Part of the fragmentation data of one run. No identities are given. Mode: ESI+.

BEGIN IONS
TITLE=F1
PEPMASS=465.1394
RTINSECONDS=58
174.069 3
186.063 5
187.083 5
188.065 3
195.095 3
200.071 4
215.099 5
243.088 11
271.099 68
272.053 3
272.102 6
289.039 5
289.107 100
290.078 4
290.114 18
465.139 22
END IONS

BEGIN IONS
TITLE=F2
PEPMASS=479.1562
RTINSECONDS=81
285.107 6
303.125 100
304.129 17
305.125 3
479.149 13
END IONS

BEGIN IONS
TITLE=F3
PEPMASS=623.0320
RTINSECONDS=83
269.936 5
287.947 6
289.942 8
331.953 12
351.962 9
353.958 5
393.970 23
395.967 6
413.977 15
415.971 16
455.989 20
457.984 8
475.993 25
477.988 38
540.007 100
541.009 12
558.016 36
623.033 87
END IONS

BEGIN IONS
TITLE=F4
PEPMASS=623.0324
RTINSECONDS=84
269.936 5
289.941 10
290.927 7
291.941 6
331.953 16
351.958 11
373.961 6
393.970 27
413.977 14
415.973 16
455.988 27
457.988 7
475.991 26
477.990 42
540.006 100
541.010 13
558.016 35
623.032 90
END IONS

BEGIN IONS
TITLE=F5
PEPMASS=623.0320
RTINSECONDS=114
204.973 5
269.937 6
289.942 9
331.954 12
351.962 9
373.966 6
393.971 24
413.978 17
415.969 11
455.987 23
457.984 6
475.994 23
477.990 39
478.987 6
540.006 100
541.011 12
558.018 32
623.031 79
END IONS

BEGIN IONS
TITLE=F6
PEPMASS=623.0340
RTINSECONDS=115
289.945 6
291.940 5
331.954 13
351.959 11
373.963 7
393.970 25
395.964 5
413.976 21
415.970 15
455.984 20
457.976 6
475.992 21
477.990 42
478.995 5
540.007 100
541.009 15
558.018 37
623.032 86
END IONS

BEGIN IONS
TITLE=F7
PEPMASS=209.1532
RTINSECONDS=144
95.046 5
96.061 4
103.036 6
103.055 44
104.058 4
105.069 5
120.080 100
121.081 24
122.092 3
162.083 4
179.081 4
END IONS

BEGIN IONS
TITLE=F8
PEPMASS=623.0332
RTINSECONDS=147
269.934 5
289.939 7
331.954 15
351.953 11
353.949 5
393.970 24
395.962 6
413.977 15
415.971 15
455.986 21
457.981 8
475.993 27
477.988 36
478.987 6
540.005 100
541.011 12
558.019 33
623.032 91
END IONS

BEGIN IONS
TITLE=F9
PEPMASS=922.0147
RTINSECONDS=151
182.161 1
204.086 2
251.164 1
259.115 1
301.019 1
301.074 11
302.062 1
302.083 2
328.123 1
400.226 2
439.116 1
595.174 1
641.966 1
677.992 2
678.997 1
789.979 3
797.973 1
922.016 100
END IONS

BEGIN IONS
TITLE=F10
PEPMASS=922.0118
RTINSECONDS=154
204.080 1
205.045 1
245.088 1
251.145 1
301.071 11
302.041 1
302.073 3
313.142 1
386.042 1
437.162 1
468.199 1
482.207 1
565.930 1
588.735 1
599.216 1
677.988 1
789.998 1
922.012 100
END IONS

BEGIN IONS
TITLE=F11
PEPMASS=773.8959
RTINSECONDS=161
195.114 18
238.119 15
264.164 15
266.113 100
267.102 16
289.159 20
335.159 29
363.163 47
420.227 14
477.243 33
478.257 15
514.277 16
588.281 24
611.307 15
611.339 15
645.300 91
646.293 23
708.379 31
END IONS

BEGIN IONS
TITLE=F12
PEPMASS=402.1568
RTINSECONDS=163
97.009 12
113.022 5
133.102 5
137.043 4
141.012 3
153.074 9
163.056 16
164.063 4
181.068 100
182.073 12
183.069 4
END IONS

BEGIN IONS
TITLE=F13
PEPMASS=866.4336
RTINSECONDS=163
203.105 25
266.115 57
323.169 30
335.169 24
363.165 30
364.170 11
416.225 13
420.224 17
473.248 17
477.244 27
478.230 13
588.278 33
589.269 13
628.274 12
645.300 100
646.299 29
742.355 18
795.423 15
END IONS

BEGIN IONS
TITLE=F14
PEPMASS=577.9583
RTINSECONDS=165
155.079 20
167.119 15
183.074 17
195.112 21
203.101 14
226.116 14
266.113 100
267.117 23
283.139 26
311.132 15
323.162 21
335.164 25
363.166 28
365.169 12
380.190 21
473.242 12
477.248 38
478.242 16
END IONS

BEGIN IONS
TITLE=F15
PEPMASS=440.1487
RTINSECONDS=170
126.102 8
139.010 7
164.068 4
165.050 4
201.084 4
227.078 6
229.093 4
241.097 23
242.100 10
243.108 8
244.112 9
245.110 4
256.118 14
264.113 100
265.117 13
284.117 4
285.118 4
287.091 8
END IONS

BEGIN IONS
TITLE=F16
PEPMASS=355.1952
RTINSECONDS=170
132.078 18
147.079 19
147.095 13
164.100 10
168.138 18
175.086 100
180.066 17
186.086 25
186.113 13
188.073 14
189.100 11
211.113 11
212.103 20
217.098 18
224.128 46
291.134 11
309.125 22
337.180 11
END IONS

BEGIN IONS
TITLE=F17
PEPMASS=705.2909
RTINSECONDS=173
126.056 57
130.049 19
138.052 46
139.058 10
144.048 8
144.066 9
168.038 6
168.065 27
173.133 5
186.075 29
204.053 5
204.088 100
205.091 23
222.086 4
301.108 8
340.224 6
386.230 22
484.203 10
END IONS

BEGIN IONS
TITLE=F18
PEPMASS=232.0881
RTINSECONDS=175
133.043 22
134.050 10
137.061 12
149.041 9
162.055 8
174.040 18
188.005 9
188.051 80
189.057 28
190.055 8
204.068 10
205.074 17
215.065 27
215.088 24
216.062 11
217.062 95
218.067 19
232.087 100
END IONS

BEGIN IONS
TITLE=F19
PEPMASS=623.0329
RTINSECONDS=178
289.942 9
329.955 5
331.953 14
351.966 9
353.953 6
373.964 5
393.969 24
413.978 14
415.974 14
455.988 23
457.980 7
475.991 25
477.989 39
478.992 5
540.006 100
541.004 12
558.016 37
623.031 85
END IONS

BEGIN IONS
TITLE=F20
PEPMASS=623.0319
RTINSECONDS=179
289.944 8
290.927 6
331.953 14
351.960 8
393.970 26
395.966 5
413.978 17
415.971 14
455.988 23
457.983 8
475.992 22
477.986 39
478.980 5
540.007 100
541.012 14
558.020 34
559.008 5
623.032 92
END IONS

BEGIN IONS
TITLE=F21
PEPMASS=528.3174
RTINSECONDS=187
126.055 27
138.055 100
144.065 24
147.118 12
157.104 11
168.064 45
186.073 22
187.104 13
197.131 10
204.086 28
210.085 11
213.164 9
251.180 10
349.252 12
350.269 69
351.271 19
525.294 16
526.298 30
END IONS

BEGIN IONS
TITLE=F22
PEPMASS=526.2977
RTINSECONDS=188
126.052 20
138.053 63
144.062 13
159.118 13
168.064 26
186.072 52
187.109 18
204.087 29
251.183 16
269.190 21
332.260 13
348.254 60
349.258 32
350.209 14
350.270 100
351.262 34
524.284 14
526.300 47
END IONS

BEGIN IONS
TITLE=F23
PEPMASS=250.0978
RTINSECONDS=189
112.087 13
138.066 11
139.018 100
140.022 7
156.076 10
215.069 4
230.092 21
231.092 3
250.097 22
END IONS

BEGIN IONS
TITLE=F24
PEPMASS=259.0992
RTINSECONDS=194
105.066 2
110.023 1
119.088 1
122.039 10
123.041 2
130.043 2
138.064 13
159.120 1
160.059 1
162.091 1
169.078 1
226.064 2
231.104 2
241.009 1
241.086 21
242.034 1
242.092 6
259.098 100
END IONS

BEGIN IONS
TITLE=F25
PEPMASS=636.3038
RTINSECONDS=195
114.068 6
126.058 49
129.096 6
138.055 100
139.056 10
144.067 32
168.066 64
169.070 7
175.146 8
186.076 68
187.076 9
204.089 83
205.068 6
205.086 7
263.131 6
281.226 15
460.277 6
464.157 7
END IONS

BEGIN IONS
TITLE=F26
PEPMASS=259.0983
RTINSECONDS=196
95.081 3
110.076 4
122.036 10
123.043 2
126.971 2
130.043 3
138.044 2
138.066 20
158.043 2
167.026 2
181.032 2
213.088 2
216.978 4
226.028 2
240.064 3
241.085 28
242.083 4
259.098 100
END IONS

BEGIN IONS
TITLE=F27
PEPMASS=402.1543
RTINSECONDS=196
97.012 6
113.008 4
113.024 6
131.035 7
133.099 4
137.041 5
153.075 12
159.029 3
163.055 13
181.068 100
182.071 13
END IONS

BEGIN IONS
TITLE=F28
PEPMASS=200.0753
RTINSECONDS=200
97.966 79
107.051 48
126.092 89
132.952 48
136.078 71
139.107 93
145.106 43
149.048 83
156.071 57
161.022 41
162.049 48
174.025 100
182.060 94
189.047 70
190.054 58
192.025 83
197.105 57
200.077 48
END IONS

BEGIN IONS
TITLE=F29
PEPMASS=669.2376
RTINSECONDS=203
126.055 10
204.087 25
255.979 29
273.989 28
274.974 24
279.981 14
292.985 11
297.990 42
339.996 20
358.010 100
359.012 9
376.022 81
508.167 10
526.177 60
527.176 15
628.213 12
646.222 29
647.225 10
END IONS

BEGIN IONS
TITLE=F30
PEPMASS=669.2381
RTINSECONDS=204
138.055 11
204.086 20
218.033 13
255.981 29
273.988 38
274.973 24
279.982 15
292.980 13
297.990 41
339.999 26
358.011 100
360.012 10
376.020 94
508.165 14
526.174 59
527.179 15
628.209 11
646.220 26
END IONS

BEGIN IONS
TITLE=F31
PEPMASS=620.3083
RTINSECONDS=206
126.053 7
138.055 36
144.066 9
168.066 16
186.076 18
204.086 30
289.945 8
331.953 11
351.961 8
393.968 27
413.977 17
415.973 13
455.987 21
475.993 26
477.988 40
540.007 100
541.008 11
558.019 35
END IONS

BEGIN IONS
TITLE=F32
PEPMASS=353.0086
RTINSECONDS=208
137.049 14
140.001 18
147.117 13
149.025 14
158.013 13
176.018 33
194.034 13
194.948 13
200.023 26
211.105 14
218.034 28
248.981 85
251.053 17
266.988 46
268.002 14
306.977 13
313.022 24
343.025 100
END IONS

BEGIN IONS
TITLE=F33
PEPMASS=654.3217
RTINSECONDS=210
126.065 5
170.056 100
171.059 8
172.072 78
173.073 6
251.178 4
269.189 16
270.195 4
271.206 5
440.253 9
441.259 4
447.234 4
458.264 21
459.270 6
476.276 16
477.277 7
652.310 20
654.321 5
END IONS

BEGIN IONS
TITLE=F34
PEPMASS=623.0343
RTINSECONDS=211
138.055 7
204.084 6
289.937 7
331.954 11
333.951 6
351.961 10
353.958 6
393.970 21
395.966 6
413.974 14
415.971 13
455.988 19
475.995 20
477.991 38
540.008 97
541.012 12
558.019 31
623.033 100
END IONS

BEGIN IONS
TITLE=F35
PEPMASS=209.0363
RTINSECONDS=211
119.076 6
122.057 9
136.075 9
138.994 100
140.002 11
140.990 38
141.025 6
151.038 6
151.067 6
167.115 6
174.019 12
179.021 11
180.034 6
181.036 11
181.057 9
182.990 6
184.066 6
192.028 11
END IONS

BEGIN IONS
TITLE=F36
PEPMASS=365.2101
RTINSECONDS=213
129.102 34
130.086 26
135.119 16
141.103 14
147.113 48
153.127 18
157.097 44
169.095 24
185.089 56
185.165 87
213.163 19
226.116 15
238.112 24
244.130 20
256.129 24
262.140 100
284.123 36
333.171 33
END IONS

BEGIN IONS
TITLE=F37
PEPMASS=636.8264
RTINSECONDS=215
138.056 18
170.059 17
186.076 21
204.089 42
205.090 16
219.138 19
269.124 27
345.194 14
422.235 14
442.237 17
442.274 55
444.283 16
460.279 100
461.283 46
462.300 34
463.297 15
542.312 17
634.312 19
END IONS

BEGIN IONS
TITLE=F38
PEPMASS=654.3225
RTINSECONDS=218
126.067 4
170.056 100
171.059 7
172.071 85
173.072 9
253.196 16
269.191 9
271.204 16
272.206 5
440.253 8
447.240 24
448.238 9
458.266 13
460.280 6
476.274 10
478.290 5
652.308 11
654.328 10
END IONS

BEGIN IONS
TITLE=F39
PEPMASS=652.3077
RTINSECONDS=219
126.064 6
170.056 100
171.057 7
172.071 72
173.072 3
269.188 19
287.201 3
440.248 11
447.236 4
458.261 15
459.268 6
476.274 17
652.302 13
END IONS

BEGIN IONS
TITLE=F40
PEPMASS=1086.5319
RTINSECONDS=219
138.053 8
168.068 11
186.075 14
187.079 4
204.086 100
205.091 10
222.097 16
269.184 3
311.207 6
329.204 4
347.218 38
348.221 15
349.229 4
373.276 6
541.233 5
541.266 11
542.266 6
END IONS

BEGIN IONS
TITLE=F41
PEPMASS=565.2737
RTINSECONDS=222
141.017 4
147.117 5
171.117 4
184.073 4
211.149 6
253.194 100
254.200 98
255.204 25
257.131 4
271.203 14
272.207 10
353.221 32
354.221 10
371.226 10
389.231 11
390.238 4
END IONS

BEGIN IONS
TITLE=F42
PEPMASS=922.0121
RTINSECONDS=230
132.100 3
138.057 3
168.067 3
204.087 16
205.080 3
249.183 3
279.211 3
333.240 3
337.249 3
375.188 3
376.180 3
377.202 3
412.285 3
413.291 3
430.305 3
459.319 3
554.228 3
922.012 100
END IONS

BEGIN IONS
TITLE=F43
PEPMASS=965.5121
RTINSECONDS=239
141.017 9
253.194 28
254.196 5
255.209 27
271.204 100
272.208 22
273.220 31
274.223 6
289.215 43
290.218 8
291.227 8
307.226 7
429.225 12
447.238 31
448.237 8
462.265 11
464.280 13
465.248 18
END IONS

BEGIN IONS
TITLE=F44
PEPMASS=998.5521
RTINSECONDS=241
337.251 16
338.255 5
462.266 100
463.269 29
464.267 8
480.276 34
481.279 10
498.287 18
499.290 5
516.296 7
END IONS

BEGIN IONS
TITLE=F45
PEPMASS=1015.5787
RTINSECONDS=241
337.252 7
462.266 100
463.269 31
464.269 9
480.276 87
481.280 27
482.279 8
496.271 8
497.276 3
498.287 100
499.290 32
500.289 9
516.298 73
517.300 23
518.301 7
END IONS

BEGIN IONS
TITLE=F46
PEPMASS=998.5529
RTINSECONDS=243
337.250 17
338.254 4
462.266 100
463.270 28
464.270 7
480.275 33
481.277 9
498.288 16
499.288 5
516.300 7
END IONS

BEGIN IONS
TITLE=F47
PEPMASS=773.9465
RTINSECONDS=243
337.251 16
338.256 4
462.266 100
463.269 30
464.269 8
480.276 45
481.279 13
482.278 4
498.287 27
499.290 9
516.298 11
517.302 3
END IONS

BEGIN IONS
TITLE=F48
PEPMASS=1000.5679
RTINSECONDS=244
319.240 3
337.251 18
338.255 6
462.265 100
463.269 38
464.266 12
480.276 42
481.278 15
482.277 5
498.286 20
499.290 8
516.297 7
END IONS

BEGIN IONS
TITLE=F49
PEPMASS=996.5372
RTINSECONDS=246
319.240 4
337.251 23
338.255 6
410.269 5
428.278 7
446.289 7
462.266 100
463.269 29
464.272 10
480.276 60
481.280 17
482.286 7
498.287 18
499.290 5
516.297 7
END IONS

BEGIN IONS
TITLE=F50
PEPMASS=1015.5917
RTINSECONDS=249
309.257 4
337.252 11
355.262 9
356.267 3
414.301 5
462.266 51
463.270 16
464.280 28
465.282 9
480.276 73
481.280 22
482.282 10
498.287 100
499.290 30
500.288 10
516.297 6
520.268 15
521.272 4
END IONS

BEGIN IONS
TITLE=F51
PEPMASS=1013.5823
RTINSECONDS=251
309.259 5
337.251 8
355.262 11
356.267 3
373.275 4
462.266 30
463.268 10
464.274 4
480.276 61
481.280 20
482.278 7
498.287 100
499.292 31
500.290 11
516.298 4
520.270 18
521.275 3
END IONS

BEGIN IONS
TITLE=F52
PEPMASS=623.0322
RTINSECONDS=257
289.944 7
331.955 13
333.950 4
351.958 9
353.959 5
393.972 22
395.969 7
413.975 13
415.973 14
455.987 20
457.983 6
475.990 19
477.987 36
540.007 100
541.007 13
558.018 35
559.013 5
623.034 91
END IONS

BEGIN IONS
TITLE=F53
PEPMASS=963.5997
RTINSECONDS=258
335.237 3
339.268 4
353.248 4
428.278 5
446.288 15
447.294 4
464.283 100
465.286 25
466.284 6
482.292 12
483.291 3
500.303 9
END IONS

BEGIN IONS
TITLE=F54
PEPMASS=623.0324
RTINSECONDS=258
289.945 7
291.937 4
331.952 11
351.959 8
373.966 4
393.967 22
413.976 16
415.972 16
455.988 20
457.983 6
475.992 24
477.988 38
478.984 4
540.005 100
541.008 13
558.019 34
559.020 4
623.032 96
END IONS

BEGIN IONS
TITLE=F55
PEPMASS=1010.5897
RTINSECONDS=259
339.265 4
464.281 100
465.285 30
466.282 7
482.292 19
483.295 5
500.304 18
501.305 5
504.273 6
522.285 19
523.288 7
END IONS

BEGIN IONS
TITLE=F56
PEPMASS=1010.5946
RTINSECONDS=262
464.282 100
465.285 28
466.283 9
482.291 47
483.297 14
484.291 4
500.302 73
501.305 22
502.303 7
522.286 30
523.290 8
524.287 3
999.607 7
1000.598 4
END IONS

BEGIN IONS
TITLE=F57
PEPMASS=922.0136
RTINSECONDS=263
126.018 2
215.180 1
339.268 3
403.161 5
404.163 2
464.282 36
465.291 14
466.279 4
467.262 1
482.281 5
500.300 2
677.944 2
677.984 2
789.998 2
790.998 1
922.015 100
END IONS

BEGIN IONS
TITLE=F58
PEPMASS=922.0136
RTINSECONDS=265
329.144 1
339.266 7
403.168 3
406.251 5
407.245 1
442.293 2
464.284 38
465.227 2
465.286 17
466.283 5
467.287 2
482.293 4
483.273 2
500.306 4
501.308 2
677.973 1
789.997 3
922.014 100
END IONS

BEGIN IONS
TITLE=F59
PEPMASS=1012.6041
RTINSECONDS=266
339.267 4
464.281 100
465.285 30
466.285 10
482.291 18
483.298 6
500.303 17
501.306 4
504.276 5
522.287 18
523.288 6
END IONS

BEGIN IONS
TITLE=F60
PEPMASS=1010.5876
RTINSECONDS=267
339.267 4
464.281 100
465.285 30
466.284 9
482.292 17
483.294 5
500.302 12
501.305 4
END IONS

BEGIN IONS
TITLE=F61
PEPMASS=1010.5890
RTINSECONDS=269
339.268 4
464.282 100
465.284 30
466.284 8
482.292 16
483.296 5
500.302 13
501.305 4
504.274 3
522.285 12
523.287 3
END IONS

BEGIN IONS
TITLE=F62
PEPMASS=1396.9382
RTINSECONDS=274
412.282 12
413.285 3
430.293 28
431.296 8
448.303 28
449.307 8
466.314 100
467.317 28
468.321 5
931.625 59
932.628 35
933.631 11
END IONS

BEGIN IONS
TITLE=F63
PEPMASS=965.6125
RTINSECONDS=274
319.240 4
337.250 20
338.254 5
412.282 100
413.286 30
414.289 4
430.293 71
431.296 20
448.302 25
449.307 7
464.281 82
465.284 24
466.312 26
467.315 6
482.291 16
483.295 5
500.301 12
501.303 4
END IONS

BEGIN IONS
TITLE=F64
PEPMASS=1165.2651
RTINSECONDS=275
412.283 16
413.286 5
430.293 35
431.297 9
448.304 31
449.308 9
466.315 100
467.318 31
468.322 5
931.626 29
932.630 17
933.631 5
END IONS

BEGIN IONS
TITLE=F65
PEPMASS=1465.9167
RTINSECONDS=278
412.285 12
430.294 25
448.304 26
464.283 38
465.283 10
466.315 100
467.318 28
482.293 33
483.295 9
500.303 96
501.307 28
502.303 9
965.615 90
966.619 54
967.623 22
999.604 33
1000.608 19
1001.608 10
END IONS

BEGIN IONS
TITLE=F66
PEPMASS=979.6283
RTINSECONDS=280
337.251 29
412.283 34
413.287 10
426.297 100
427.302 27
430.294 21
444.309 62
445.311 20
448.303 7
462.320 22
463.326 8
464.281 66
465.284 18
466.303 9
480.330 26
482.291 12
488.298 8
500.301 9
END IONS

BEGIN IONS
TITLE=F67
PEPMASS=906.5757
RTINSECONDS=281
339.267 5
464.281 100
465.284 30
466.283 9
482.293 14
483.296 4
500.300 9
501.302 3
END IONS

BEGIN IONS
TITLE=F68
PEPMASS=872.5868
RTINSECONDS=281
227.142 3
319.242 5
337.251 24
338.254 7
412.283 100
413.287 35
414.288 5
430.293 52
431.296 15
448.304 13
449.311 4
464.282 3
466.315 12
END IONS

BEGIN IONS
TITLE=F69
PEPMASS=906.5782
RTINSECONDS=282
339.263 4
412.284 5
430.292 3
464.281 100
465.284 29
466.286 10
482.290 12
483.291 5
500.306 9
END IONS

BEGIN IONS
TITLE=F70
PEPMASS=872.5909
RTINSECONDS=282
158.082 6
227.178 4
319.242 7
337.251 26
338.246 7
339.259 4
412.163 4
412.283 100
413.284 25
414.291 5
430.195 3
430.293 54
431.298 12
448.315 10
464.281 20
465.285 5
466.293 11
482.294 4
END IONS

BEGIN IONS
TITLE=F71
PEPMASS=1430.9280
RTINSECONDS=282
412.286 14
430.293 28
431.294 8
448.303 28
449.311 10
464.282 17
465.289 6
466.315 100
467.316 31
468.324 7
482.295 11
500.302 40
501.309 11
931.630 7
932.644 6
965.614 46
966.620 25
967.624 10
END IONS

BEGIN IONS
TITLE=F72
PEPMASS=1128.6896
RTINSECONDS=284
204.087 7
381.314 17
399.326 23
400.332 7
412.289 8
414.298 6
417.334 10
430.295 8
464.279 100
465.283 25
466.287 9
482.293 27
483.295 8
500.299 21
501.309 8
557.354 9
575.346 10
593.374 7
END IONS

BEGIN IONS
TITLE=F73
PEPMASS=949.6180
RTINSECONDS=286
321.257 3
339.267 10
340.271 3
412.284 6
414.298 87
415.302 25
416.304 4
430.294 6
432.308 30
433.312 10
448.306 3
464.281 100
465.284 30
466.287 11
482.293 15
483.298 5
500.303 12
END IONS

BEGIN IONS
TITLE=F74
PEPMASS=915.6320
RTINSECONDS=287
319.238 4
337.251 21
338.256 5
339.267 8
355.260 4
412.283 99
413.287 31
414.298 100
415.301 28
416.304 3
430.294 64
431.298 19
432.308 37
433.311 10
448.305 40
449.307 12
466.315 19
467.319 5
END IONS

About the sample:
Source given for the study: animalia
Acquired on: maXis
Preparation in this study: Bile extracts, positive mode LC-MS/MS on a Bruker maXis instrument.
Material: bile
Method: positive mode LC-MS/MS, maXis
Project: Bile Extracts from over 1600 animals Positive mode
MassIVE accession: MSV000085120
